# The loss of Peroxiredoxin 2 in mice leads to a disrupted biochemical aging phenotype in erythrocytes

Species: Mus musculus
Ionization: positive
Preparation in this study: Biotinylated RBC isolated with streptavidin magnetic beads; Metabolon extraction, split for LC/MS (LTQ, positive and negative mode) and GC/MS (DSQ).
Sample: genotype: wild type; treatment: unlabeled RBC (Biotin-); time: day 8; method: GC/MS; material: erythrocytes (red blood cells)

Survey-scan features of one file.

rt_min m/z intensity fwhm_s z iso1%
4.04 123.9 1.1e5 1 - -
4.04 99.2 7.8e4 1 - -
4.04 85.0 7.5e4 3 - -
4.04 140.2 7.4e4 1 - -
4.04 52.1 6.7e4 1 - -
4.06 248.2 2.4e5 1 1 29
4.06 63.2 6.8e4 3 - -
4.07 67.0 7.8e4 2 - -
4.08 177.5 1.2e5 2 - -
4.08 222.1 2.9e5 1 - -
4.08 130.3 2.0e5 1 - -
4.08 260.2 1.7e5 1 - -
4.08 223.2 1.7e5 1 - -
4.08 196.1 1.6e5 1 - -
4.08 118.1 1.5e5 1 - -
4.08 103.0 1.4e5 1 - -
4.08 159.1 1.4e5 1 - -
4.08 57.1 1.2e5 2 - -
4.08 143.0 1.2e5 2 - -
4.08 190.2 1.1e5 3 - -
4.08 55.1 8.8e4 2 - -
4.08 113.0 6.4e4 1 - -
4.08 144.4 2.8e5 1 - -
4.08 205.1 2.7e5 1 - -
4.08 189.1 2.5e5 1 - -
4.08 70.1 2.5e5 2 - -
4.08 137.1 2.4e5 1 - -
4.08 178.1 2.2e5 1 1 23
4.08 99.3 2.1e5 2 - -
4.08 76.0 2.1e5 2 - -
4.08 316.2 2.0e5 1 - -
4.08 87.0 2.0e5 1 - -
4.08 121.0 2.0e5 1 - -
4.08 134.1 1.9e5 2 - -
4.08 116.1 1.8e5 1 - -
4.08 193.1 1.5e5 2 - -
4.08 66.1 1.3e5 2 - -
4.08 119.0 1.3e5 1 - -
4.08 250.2 1.2e5 1 - -
4.08 160.1 1.1e5 1 - -
4.08 104.9 1.1e5 2 - -
4.08 104.1 1.1e5 2 - -
4.08 225.1 1.1e5 1 1 22
4.08 257.9 1.1e5 2 - -
4.08 129.8 1.1e5 1 - -
4.08 129.1 1.0e5 2 - -
4.08 220.1 9.1e4 1 - -
4.08 177.0 9.1e4 2 - -
4.08 89.1 8.7e4 1 - -
4.08 155.1 8.1e4 1 - -
4.08 62.9 7.9e4 2 - -
4.08 107.2 6.6e4 1 - -
4.08 122.1 6.6e4 2 - -
4.08 123.0 6.6e4 1 - -
4.09 144.0 1.7e5 2 - -
4.09 85.0 8.9e4 2 - -
4.11 50.3 6.2e4 1 - -
4.12 195.2 6.7e4 1 - -
4.12 210.1 1.4e5 1 1 15
4.13 132.7 7.9e4 1 - -
4.14 99.8 6.8e4 3 - -
4.14 86.9 6.5e4 2 - -
4.15 52.1 9.1e4 1 - -
4.16 295.0 2.0e5 2 1 21
4.16 206.1 1.3e5 1 - -
4.16 295.4 9.6e4 2 - -
4.18 96.1 6.7e4 3 - -
4.18 120.4 6.5e4 1 - -
4.19 206.6 2.0e5 2 - -
4.19 151.1 7.2e4 2 - -
4.19 319.0 7.1e4 1 1 30
4.20 318.1 1.9e5 1 - -
4.20 224.9 1.6e5 2 1 18
4.21 133.2 7.1e4 2 - -
4.21 71.4 1.2e5 3 - -
4.21 85.2 1.1e5 2 - -
4.22 115.1 2.7e5 1 - -
4.22 131.1 1.8e5 1 - -
4.22 114.6 1.8e5 1 - -
4.22 173.2 1.3e5 1 - -
4.22 100.0 1.2e5 1 - -
4.22 174.3 9.0e4 1 - -
4.22 84.1 7.7e4 2 - -
4.22 229.1 7.6e4 1 - -
4.22 57.2 7.3e4 1 - -
4.23 66.1 9.5e4 2 - -
4.23 172.1 1.0e5 2 - -
4.23 187.3 9.1e4 1 - -
4.24 172.4 1.2e5 2 - -
4.24 86.3 9.2e4 2 - -
4.25 117.1 1.0e5 1 - -
4.25 56.0 9.9e4 3 - -
4.26 221.1 6.2e4 2 - -
4.27 170.0 1.3e5 2 - -
4.27 133.2 8.7e4 1 - -
4.27 149.2 8.1e4 3 - -
4.28 71.3 1.2e5 2 - -
4.28 130.6 6.5e4 1 - -
4.28 187.7 9.2e4 1 - -
4.28 119.6 9.1e4 2 - -
4.29 133.0 1.1e5 2 - -
4.29 281.6 6.7e4 1 - -
4.30 57.1 1.5e5 2 - -
4.30 84.0 6.3e4 3 - -
4.31 119.9 1.0e5 3 - -
4.31 295.2 1.9e5 1 - -
4.31 205.9 1.4e5 1 - -
4.33 68.7 1.3e5 2 - -
4.33 156.1 6.3e4 1 - -
4.33 99.9 1.1e5 3 - -
4.33 176.2 6.3e4 1 - -
4.34 189.2 2.6e5 1 - -
4.35 100.2 1.7e5 2 - -
4.35 104.1 6.4e4 2 - -
4.36 151.1 1.0e5 2 - -
4.36 102.1 3.0e5 2 - -
4.36 188.2 2.6e5 4 - -
4.36 60.1 2.3e5 1 - -
4.36 51.0 2.3e5 1 - -
4.36 114.1 2.1e5 1 - -
4.36 56.1 1.7e5 1 - -
4.36 143.3 1.5e5 2 - -
4.36 53.0 1.5e5 1 - -
4.36 203.2 1.3e5 2 - -
4.36 218.3 1.1e5 1 - -
4.36 99.2 1.0e5 1 - -
4.36 94.2 8.0e4 1 - -
4.36 267.1 7.5e4 3 - -
4.36 54.1 7.4e4 2 - -
4.36 187.1 6.2e4 2 - -
4.37 129.1 2.3e5 1 - -
4.37 103.0 1.9e5 2 - -
4.37 175.1 1.7e5 2 - -
4.37 105.0 1.5e5 1 - -
4.37 86.1 1.2e5 3 - -
4.37 65.1 1.0e5 1 - -
4.37 85.0 9.1e4 2 - -
4.37 113.2 8.5e4 1 - -
4.37 187.5 7.7e4 3 - -
4.37 63.2 6.6e4 1 - -
4.40 100.0 7.0e4 2 - -
4.41 148.9 8.6e4 2 - -
4.41 189.0 8.2e4 3 - -
4.41 281.0 8.0e4 2 - -
4.41 66.1 9.6e4 2 - -
4.43 103.1 1.3e5 1 - -
4.43 205.1 1.4e5 1 - -
4.43 133.1 1.3e5 2 - -
4.43 96.0 1.0e5 2 - -
4.44 281.2 1.4e5 5 - -
4.45 267.1 7.0e4 2 - -
4.46 191.1 2.3e5 2 - -
4.46 146.1 2.0e5 1 - -
4.46 143.1 1.1e5 2 - -
4.46 287.1 1.0e5 1 - -
4.46 150.1 7.1e4 2 - -
4.46 130.1 6.9e4 1 - -
4.46 132.2 6.9e4 2 - -
4.47 71.2 2.9e5 1 - -
4.47 59.1 2.9e5 1 - -
4.47 76.1 2.6e5 2 - -
4.47 78.1 1.9e5 1 - -
4.47 145.2 1.8e5 1 - -
4.47 144.1 1.8e5 2 - -
4.47 180.1 1.5e5 2 1 17
4.47 87.1 1.5e5 1 - -
4.47 86.1 1.4e5 2 - -
4.47 55.1 1.3e5 1 - -
4.47 209.1 1.1e5 3 1 13
4.47 101.0 9.7e4 1 - -
4.47 63.0 9.7e4 1 - -
4.47 221.0 8.5e4 2 - -
4.47 117.1 8.2e4 2 - -
4.47 317.6 7.7e4 1 - -
4.47 176.2 7.1e4 2 - -
4.47 170.2 7.1e4 4 - -
4.47 84.0 6.9e4 2 - -
4.47 107.1 6.8e4 1 - -
4.47 179.2 6.8e4 1 - -
4.47 85.2 6.6e4 2 - -
4.47 88.0 6.5e4 2 - -
4.47 58.1 2.6e5 1 - -
4.47 131.1 1.8e5 2 - -
4.47 70.0 1.5e5 2 - -
4.47 151.2 1.4e5 2 - -
4.47 177.2 1.2e5 1 - -
4.47 57.1 1.1e5 2 - -
4.47 99.4 9.3e4 2 - -
4.47 119.4 8.8e4 1 - -
4.47 218.4 8.3e4 1 - -
4.47 86.4 8.1e4 2 - -
4.47 152.2 7.9e4 1 - -
4.47 318.1 1.4e5 2 - -
4.47 80.9 7.7e4 1 - -
4.48 225.2 2.3e5 2 1 23
4.48 319.0 6.2e4 3 - -
4.49 206.6 1.8e5 2 - -
4.49 187.6 9.9e4 2 - -
4.49 205.3 6.4e4 3 - -
4.50 133.2 7.2e4 4 - -
4.52 144.9 6.5e4 2 - -
4.53 68.5 8.4e4 3 - -
4.55 117.1 8.0e4 1 - -
4.55 191.4 8.2e4 3 - -
4.56 266.9 7.1e4 2 - -
4.57 149.0 7.0e4 2 - -
4.57 131.0 6.9e4 5 - -
4.57 50.4 7.0e4 1 - -
4.59 146.2 1.2e5 4 - -
4.59 51.1 6.5e4 3 - -
4.60 86.1 1.2e5 2 - -
4.60 281.1 1.2e5 5 - -
4.60 190.8 1.0e5 4 - -
4.60 130.1 7.1e4 6 - -
4.61 78.1 8.7e4 2 - -
4.61 217.2 9.7e4 2 - -
4.61 145.7 8.1e4 4 - -
4.61 85.2 6.7e4 1 - -
4.62 192.3 1.5e5 2 - -
4.62 119.2 6.4e4 2 - -
4.62 96.5 9.2e4 2 - -
4.63 66.1 8.7e4 2 - -
4.63 221.1 7.3e4 1 - -
4.63 95.9 7.1e4 2 - -
4.64 206.7 2.2e5 2 - -
4.65 190.0 8.5e4 3 - -
4.65 100.0 6.5e4 4 - -
4.65 278.2 1.2e5 1 1 21
4.65 59.1 9.8e4 4 - -
4.65 55.1 6.9e4 1 - -
4.65 146.6 2.3e5 2 - -
4.65 163.2 1.9e5 1 - -
4.65 70.0 1.8e5 2 - -
4.65 133.2 1.2e5 2 - -
4.65 190.3 7.5e4 2 - -
4.65 165.3 6.2e4 1 - -
4.66 71.3 8.4e4 2 - -
4.66 119.4 6.4e4 2 - -
4.67 206.1 1.1e5 1 - -
4.67 68.3 8.5e4 3 - -
4.67 193.1 8.1e4 2 - -
4.70 203.3 2.6e5 1 1 17
4.70 202.8 1.6e5 1 - -
4.70 117.1 7.8e4 1 - -
4.70 119.4 6.4e4 1 - -
4.70 141.5 1.6e5 1 - -
4.70 100.7 1.4e5 2 - -
4.70 116.1 1.4e5 1 - -
4.70 103.1 8.3e4 1 - -
4.70 61.1 6.9e4 1 - -
4.70 187.4 9.5e4 1 - -
4.70 209.1 7.7e4 4 - -
4.71 206.5 1.3e5 1 - -
4.72 221.2 6.6e4 1 - -
4.73 267.0 1.6e5 2 - -
4.73 281.2 1.4e5 2 - -
4.74 51.2 2.5e5 2 - -
4.74 102.1 1.7e5 1 - -
4.74 140.4 1.1e5 1 - -
4.74 173.4 9.1e4 2 - -
4.74 67.0 2.9e5 1 - -
4.74 98.1 2.7e5 1 - -
4.74 91.0 2.6e5 1 - -
4.74 210.2 2.4e5 1 1 19
4.74 89.0 2.3e5 2 - -
4.74 180.1 2.0e5 1 - -
4.74 192.2 1.8e5 5 - -
4.74 268.1 1.8e5 1 - -
4.74 142.2 1.7e5 2 - -
4.74 167.9 1.5e5 2 - -
4.74 181.1 1.3e5 1 - -
4.74 253.1 1.3e5 2 - -
4.74 179.1 1.1e5 1 - -
4.74 174.2 1.1e5 1 - -
4.74 184.4 1.1e5 3 - -
4.74 153.2 9.8e4 1 - -
4.74 159.2 8.2e4 2 - -
4.74 166.1 6.6e4 2 - -
4.75 106.1 3.1e5 1 - -
4.75 111.1 3.1e5 1 - -
4.75 80.2 3.0e5 2 - -
4.75 52.1 3.0e5 1 - -
4.75 112.0 2.9e5 1 - -
4.75 146.2 2.8e5 2 - -
4.75 194.0 2.8e5 2 - -
4.75 66.0 2.8e5 2 - -
4.75 108.1 2.7e5 1 - -
4.75 165.1 2.7e5 1 - -
4.75 101.1 2.6e5 1 - -
4.75 109.1 2.5e5 1 - -
4.75 253.6 2.3e5 1 - -
4.75 110.1 2.3e5 1 - -
4.75 134.1 2.1e5 2 - -
4.75 208.1 2.0e5 3 - -
4.75 141.3 1.9e5 1 - -
4.75 105.0 1.9e5 2 - -
4.75 184.1 1.7e5 2 - -
4.75 95.1 1.7e5 1 - -
4.75 89.2 1.5e5 3 - -
4.75 65.0 1.5e5 1 - -
4.75 92.1 1.4e5 2 - -
4.75 94.1 1.4e5 2 - -
4.75 251.2 1.3e5 1 - -
4.75 222.2 1.3e5 1 - -
4.75 183.1 1.2e5 1 - -
4.75 93.1 1.2e5 1 - -
4.75 167.2 1.1e5 1 - -
4.75 252.2 1.0e5 1 - -
4.75 175.3 7.1e4 1 - -
4.75 138.1 7.1e4 1 - -
4.75 152.3 6.2e4 2 - -
4.75 102.9 2.3e5 2 - -
4.75 164.8 1.2e5 2 - -
4.75 186.1 1.1e5 2 - -
4.75 155.1 6.6e4 2 - -
4.76 217.9 8.9e4 2 - -
4.77 191.1 1.9e5 2 - -
4.77 133.2 1.7e5 2 - -
4.77 218.3 1.1e5 2 - -
4.77 189.0 6.2e4 2 - -
4.77 163.2 1.7e5 2 1 20
4.77 191.8 8.0e4 2 - -
4.78 169.3 1.2e5 1 - -
4.79 96.1 2.0e5 1 - -
4.79 171.2 1.2e5 1 - -
4.82 267.3 8.9e4 1 - -
4.82 125.1 7.1e4 4 - -
4.83 209.3 6.6e4 3 - -
4.84 146.6 1.5e5 1 - -
4.84 206.1 8.7e4 3 - -
4.85 86.1 2.2e5 2 - -
4.86 89.1 2.8e5 2 - -
4.86 90.9 1.9e5 1 1 13
4.86 70.1 3.1e5 1 - -
4.86 61.1 2.3e5 1 - -
4.86 91.2 2.2e5 2 1 11
4.86 107.1 1.5e5 1 - -
4.86 53.1 1.3e5 1 - -
4.86 117.1 7.0e4 1 - -
4.86 88.2 6.7e4 2 - -
4.87 57.1 2.2e5 1 - -
4.87 76.0 2.1e5 2 - -
4.87 66.2 1.9e5 1 - -
4.87 80.3 1.5e5 2 - -
4.87 79.0 1.0e5 1 - -
4.87 60.2 7.9e4 1 - -
4.87 97.1 7.7e4 2 - -
4.89 203.3 2.7e5 2 - -
4.89 142.1 2.2e5 1 - -
4.89 101.1 1.5e5 1 - -
4.89 71.2 1.2e5 3 - -
4.89 189.1 8.7e4 2 - -
4.89 86.7 7.1e4 2 - -
4.89 116.1 1.2e5 2 - -
4.89 87.2 1.0e5 1 - -
4.89 187.4 7.3e4 2 - -
4.90 193.0 1.8e5 1 - -
4.90 194.1 1.4e5 2 - -
4.90 84.1 1.1e5 2 - -
4.90 117.1 8.2e4 3 - -
4.90 166.0 1.2e5 2 - -
4.90 54.1 7.8e4 2 - -
4.91 96.2 6.6e4 2 - -
4.91 66.7 6.6e4 3 - -
4.91 131.4 6.4e4 2 - -
4.91 85.4 6.2e4 2 - -
4.92 133.0 9.3e4 3 - -
4.92 132.2 7.4e4 1 - -
4.92 145.8 2.8e5 1 - -
4.92 59.1 2.6e5 2 - -
4.92 146.3 2.4e5 1 - -
4.92 58.2 2.3e5 1 - -
4.92 86.1 1.8e5 1 - -
4.92 131.0 1.7e5 1 - -
4.92 177.2 1.3e5 1 - -
4.92 205.2 1.3e5 1 - -
4.92 57.1 1.1e5 1 - -
4.92 67.1 9.7e4 1 - -
4.92 61.1 7.5e4 1 - -
4.92 52.0 6.7e4 1 - -
4.92 144.9 6.5e4 1 - -
4.93 94.4 8.6e4 1 - -
4.93 100.1 1.3e5 3 - -
4.94 170.0 7.9e4 2 1 14
4.96 206.6 1.8e5 2 - -
4.97 146.3 1.2e5 3 - -
4.97 206.0 7.1e4 3 - -
5.00 119.7 7.9e4 1 - -
5.00 59.3 7.7e4 2 - -
5.00 65.5 7.4e4 2 - -
5.00 82.2 6.7e4 1 - -
5.01 61.2 7.3e4 1 - -
5.01 95.9 9.6e4 2 - -
5.01 86.1 1.4e5 2 - -
5.02 74.1 2.8e5 1 - -
5.02 131.1 1.8e5 1 - -
5.02 56.1 1.4e5 3 - -
5.02 117.1 8.8e4 1 - -
5.02 203.2 6.8e4 1 - -
5.02 143.6 6.5e4 2 - -
